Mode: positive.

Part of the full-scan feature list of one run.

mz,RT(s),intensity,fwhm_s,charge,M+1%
141.959,248,4.1e1,11,-,-
548.030,248,1.9e1,3,-,-
596.156,248,7.1e0,5,-,-
151.039,249,3.9e1,4,-,-
117.962,249,5.1e0,7,-,-
587.137,250,5.0e1,5,-,-
330.551,250,3.6e1,3,-,-
618.062,251,5.0e1,3,-,-
568.917,251,9.2e0,5,-,-
303.148,251,9.1e0,3,-,-
139.982,251,8.1e0,4,-,-
664.063,251,2.8e1,6,-,-
102.012,251,1.5e1,8,-,-
112.965,252,1.3e1,6,-,-
111.984,252,1.3e1,15,-,-
594.128,252,9.1e0,5,-,-
181.051,252,4.5e1,3,-,-
236.946,252,8.1e0,6,-,-
186.956,253,2.7e1,7,-,-
145.929,254,1.0e1,6,-,-
114.973,254,1.1e1,6,-,-
128.952,255,4.5e1,14,-,-
171.147,255,1.0e1,4,-,-
610.264,255,2.4e1,4,-,-
159.966,255,1.1e1,3,-,-
131.974,255,5.3e0,3,-,-
449.114,257,3.0e1,3,-,-
1837.372,258,3.5e1,3,-,-
633.111,258,2.7e1,4,-,-
1246.242,258,1.9e1,3,-,-
945.641,258,2.3e1,3,-,-
325.039,258,2.0e1,3,-,-
691.090,258,8.1e0,3,-,-
567.049,259,1.1e1,4,-,-
540.579,259,7.1e0,4,-,-
279.171,260,2.2e1,3,-,-
111.980,260,1.9e1,4,-,-
169.981,260,1.2e1,7,-,-
139.027,260,7.0e0,4,-,-
102.016,261,1.1e1,7,-,-
